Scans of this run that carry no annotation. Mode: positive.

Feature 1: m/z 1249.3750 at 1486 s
strong | 237.0790
medium | 149.0452; 223.0640; 238.0794; 239.0754; 311.0977
weak | 99.9401; 111.0976; 117.9585; 161.7987; 163.0602; 207.0682; 270.2878; 271.1887; 299.0583; 353.1555; 465.8199; 676.4943; 898.5741; 905.2334; 1021.7068; 1045.4071; 1061.4308; 1164.4226; 1179.0266

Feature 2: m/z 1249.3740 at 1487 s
strong | 237.0791
medium | 223.0649; 238.0791
weak | 90.1189; 116.1229; 163.0594; 204.2303; 212.8796; 311.0966; 360.8012; 378.0104; 379.1992; 441.2910; 443.9196; 454.2841; 575.3105; 648.1404; 675.3270; 710.1865; 800.2760; 850.6140; 1092.8951; 1145.0153; 1211.5686

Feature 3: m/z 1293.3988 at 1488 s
strong | 577.2585; 706.6873; 837.9053; 941.5318; 973.8270; 1043.8926; 1150.8248; 1183.3472; 1207.9836; 1208.7312; 1210.8513; 1238.0121; 1275.3630
medium | 1060.1775

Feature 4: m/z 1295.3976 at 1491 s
strong | 658.6220; 659.6091; 712.5521; 979.7084; 1085.7260; 1114.4717; 1200.1361; 1232.1871; 1237.8395; 1260.1448; 1262.8684
medium | 371.2093; 453.3223; 565.2444; 576.2156; 668.4617; 709.7164; 807.7050; 810.7065; 860.9128; 928.8291; 995.5438; 1039.8420; 1042.7944; 1058.8934; 1210.8922; 1214.0459; 1218.8604; 1233.0634; 1241.8801; 1264.1494; 1278.3309
weak | 930.8903

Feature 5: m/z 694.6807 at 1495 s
strong | 618.7604; 636.6616; 676.7244
medium | 309.2969; 311.3838; 616.7909; 638.1254; 658.7622; 677.6071
weak | 272.0237; 300.2662; 328.3575; 333.1085; 339.3585; 346.2802; 357.2510; 366.4261; 407.4195; 436.3724; 438.4271; 452.1581; 550.1364; 570.5467; 598.8145; 607.7665; 609.5629; 625.5742; 637.3525; 658.1120; 667.4741; 678.5343

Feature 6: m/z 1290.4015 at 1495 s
strong | 772.5562; 781.7910; 833.3057; 852.6992; 1077.1761; 1128.9843; 1174.7996; 1190.9344; 1206.6735; 1217.3093; 1231.9321; 1239.6405; 1246.8691; 1253.3851; 1274.0725
medium | 363.7838; 893.6841; 944.3774; 952.9200; 969.3859; 984.7153

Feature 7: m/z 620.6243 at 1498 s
strong | 264.2299; 265.2327; 266.2500; 601.5950; 602.6151; 620.6332
medium | 250.2192; 251.2412; 282.2213; 283.2440; 354.3507; 355.3563; 589.5735; 590.6273
weak | 252.2299; 284.2253

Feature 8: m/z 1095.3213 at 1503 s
strong | 465.3842; 630.6510; 736.4614; 751.7309; 786.5845; 787.7299; 893.6626; 914.0664; 929.5905; 954.6722; 1011.7267; 1036.8173; 1037.7688; 1038.7412; 1075.9268; 1077.9497; 1078.9083
medium | 311.1884; 388.1971; 451.3656; 471.9634; 750.6678; 928.9629; 933.4099; 994.0067; 1008.8609; 1010.7131; 1014.7900; 1019.1402; 1021.6646; 1033.9425; 1035.8199; 1039.7251; 1059.6190; 1060.7037; 1074.8080

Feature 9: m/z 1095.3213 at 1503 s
strong | 428.1929; 464.4805; 465.5123; 701.3562; 750.6283; 785.5868; 788.6816; 813.6567; 814.7166; 829.0120; 866.8376; 1009.1995; 1010.6330; 1035.0874; 1035.8452; 1036.8152; 1077.1816; 1077.8519
medium | 647.8216; 787.4356; 808.5134; 812.6523; 887.7311; 911.6697; 912.7212; 923.8856; 928.6805; 929.6445; 963.6942; 971.8053; 996.0634; 1006.8539; 1008.0571; 1033.2563; 1067.8232; 1075.0958

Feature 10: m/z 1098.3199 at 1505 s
strong | 658.8232; 788.6788; 837.8870; 894.7773; 904.9677; 936.3633; 1009.7119; 1031.0375; 1037.9565; 1039.0292; 1040.0192; 1050.1536; 1081.0054
medium | 674.9200; 948.7308; 966.7717; 972.7476; 1011.5545; 1014.0630

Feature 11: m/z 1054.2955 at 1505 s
strong | 149.0447; 221.0845; 225.0428; 239.0946; 281.0507; 282.0509; 285.0097; 299.0616; 300.0610; 341.0180; 342.0180; 355.0696; 356.0700; 359.0285; 360.0289; 400.9837; 415.0356
medium | 108.9077; 147.0654; 150.0448; 167.0549; 207.0298; 209.0133; 222.0853; 226.0431; 240.0916; 266.9987; 286.0103; 326.9632; 344.9767; 347.6505; 401.9884; 416.0355; 459.2984; 582.8296; 805.1030

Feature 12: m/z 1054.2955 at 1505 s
strong | 149.0447; 221.0843; 225.0428; 239.0949; 281.0507; 285.0094; 299.0612; 341.0179; 355.0696; 359.0282; 415.0364
medium | 147.0654; 167.0553; 207.0325; 266.9984; 324.9829; 326.9649; 344.9771; 400.9843; 418.9941; 429.0893
weak | 120.9666; 171.8259; 209.0123; 268.9776; 283.0324; 295.1036; 460.9519; 475.0035; 547.6465; 586.4619; 709.5118; 938.1447; 978.4552

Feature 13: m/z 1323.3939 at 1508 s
strong | 237.0793
medium | 223.0641; 238.0800; 239.0753; 311.0987
weak | 149.0452; 163.0600; 207.0682; 221.0837; 224.0656; 225.0448; 281.0519

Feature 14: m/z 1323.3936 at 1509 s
strong | 237.0794
medium | 223.0629; 238.0790
weak | 292.9845; 310.6872; 311.9078; 368.2485; 374.8496; 393.2021; 581.2928; 660.2731; 828.0066; 990.9721; 1320.5145

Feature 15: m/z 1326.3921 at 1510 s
strong | 1276.5991; 1277.3074
medium | 1055.2194
weak | 981.3275; 1053.3623; 1054.4080; 1263.4091; 1275.4664; 1278.1169

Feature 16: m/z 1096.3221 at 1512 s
strong | 403.2549; 458.4023; 627.6904; 631.6041; 669.7553; 693.6251; 787.6930; 789.6487; 790.7610; 800.7625; 814.6157; 816.6397; 838.7941; 865.8063; 904.8071; 944.7409; 945.8397; 947.8855; 1009.5764; 1012.4888; 1013.1009; 1015.9230; 1036.9510; 1037.7905; 1038.6992; 1040.0260; 1066.8859; 1070.7252; 1074.8007; 1075.6996; 1076.9792; 1080.1486
medium | 244.9153; 457.2180; 837.6534; 843.6557

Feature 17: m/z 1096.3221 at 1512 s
strong | 473.3260; 489.2533; 502.3765; 633.6589; 764.4713; 781.4500; 786.8638; 787.6801; 788.5764; 789.6515; 791.4294; 814.6508; 833.6740; 839.5458; 861.5570; 879.6054; 921.9356; 924.0482; 925.8402; 1011.4376; 1013.8641; 1014.7567; 1021.7599; 1034.0333; 1036.3304; 1037.0455; 1037.9048; 1077.8772; 1078.8959
medium | 605.6655; 760.5352; 894.7274; 909.7621; 930.1752; 1064.2338; 1075.8029

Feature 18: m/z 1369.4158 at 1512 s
strong | 816.5863; 853.8540; 933.8467; 1025.1890; 1079.1841; 1092.5204; 1094.8226; 1201.3322; 1235.6846; 1297.7891; 1351.6868
medium | 358.9875; 580.1665; 1002.7383; 1010.6320; 1114.0756; 1284.6892; 1295.4359; 1317.6268; 1352.6049

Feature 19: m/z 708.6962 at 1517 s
strong | 632.7108; 650.5627
medium | 523.5304; 690.7784; 691.6727
weak | 411.2505; 435.2754; 551.6885; 651.1735; 652.3319

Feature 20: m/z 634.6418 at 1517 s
strong | 264.2689; 265.2721; 266.2763; 283.2827
medium | 252.2687; 253.2721; 282.2791; 284.2855; 368.3887; 616.6378
weak | 254.2753; 369.3924; 634.6436

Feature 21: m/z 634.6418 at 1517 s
strong | 264.2796; 265.2952; 266.2914; 615.8047; 616.6709
medium | 283.2815; 604.6571
weak | 282.2989; 284.2863; 368.3899; 369.4099; 603.7324; 614.8662

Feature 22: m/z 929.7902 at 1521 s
strong | 911.7731; 929.7833
medium | 869.7377; 870.7700; 910.8934; 912.8213
weak | 577.7878; 647.5227; 649.6081; 651.4168; 658.5660; 672.7872; 673.6680; 674.5300; 675.5332; 676.6753; 760.6717; 768.8426; 769.5669; 796.6546; 797.6945; 798.7310; 819.6541; 839.6357; 841.8365; 844.7539; 853.8211; 868.1219; 871.8585; 881.7510; 891.7010; 892.9438; 893.9139; 894.8586; 897.9324; 900.7623

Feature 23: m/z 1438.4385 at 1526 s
strong | 1303.9429; 1357.5819; 1368.3151; 1379.9725; 1386.5830; 1400.4591; 1407.9032; 1421.1335; 1422.1705; 1438.4325
medium | 647.1890; 748.6008; 837.8896; 874.5023; 924.6128; 1057.1334; 1070.8501; 1077.7675; 1079.1572; 1100.6014; 1178.0302; 1254.9082; 1296.5544; 1305.9510; 1340.9952; 1353.7888; 1354.6190; 1375.2137; 1401.9167
weak | 931.4602; 1084.9596

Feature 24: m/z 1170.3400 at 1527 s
strong | 455.3334; 727.4957; 783.6330; 786.6655; 859.8599; 919.5164; 1003.2996; 1038.7128; 1085.8641; 1087.8424; 1088.6176; 1110.5359; 1131.9458; 1135.2371; 1152.1471; 1153.0332; 1162.1133
medium | 611.7633; 728.4772; 777.0386; 794.8506; 809.9824; 821.7825; 835.6751; 981.9621

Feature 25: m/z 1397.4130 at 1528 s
strong | 237.0791
medium | 223.0628; 225.0458; 238.0791; 239.0764; 311.0986; 657.7781; 705.9517; 962.2448; 1187.4497
weak | 119.1530; 123.0623; 207.8544; 356.2639; 429.7668; 472.0479; 497.4294; 508.7668; 630.6158; 793.3700; 868.0485; 898.8473; 904.2076

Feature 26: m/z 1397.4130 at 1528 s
strong | 1349.3214
medium | 1127.2949; 1348.3107
weak | 1053.1814; 1126.4814; 1335.3051

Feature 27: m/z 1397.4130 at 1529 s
strong | 237.0790; 238.0800
medium | 149.0449; 223.0638
weak | 163.0611; 188.7922; 207.0685; 208.2569; 225.0421; 267.1455; 273.3061; 281.0500; 285.0660; 294.0978; 297.1701; 311.0963; 413.3056; 428.7538; 569.6534; 679.7206; 754.2798; 784.2218; 871.2643; 935.6329; 1085.5706; 1132.1520; 1187.2067; 1198.1136; 1205.6088

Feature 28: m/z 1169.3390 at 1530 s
strong | 395.1719; 727.5956; 752.4514; 818.6193; 834.6712; 938.1912; 992.1476; 1011.8527; 1022.4487; 1084.8149; 1109.0674; 1123.1898; 1124.4562; 1134.0172; 1150.8516
medium | 517.3485; 713.3159; 751.4172; 823.8280; 835.3515; 893.8098; 982.9310; 1036.6903; 1057.0190; 1112.0204; 1137.0150; 1152.0988

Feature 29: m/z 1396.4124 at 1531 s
strong | 1346.8033; 1347.4232
medium | 1051.3723; 1125.3356
weak | 903.3041; 1333.1910; 1345.8101

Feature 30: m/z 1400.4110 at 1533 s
strong | 1351.3630
medium | 1350.4318
weak | 1128.3845; 1129.3451; 1337.3608

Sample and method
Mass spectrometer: LTQ Velos ETD
Method: LC-MS/MS lipidomics positive mode
Run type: pooled QC
Title: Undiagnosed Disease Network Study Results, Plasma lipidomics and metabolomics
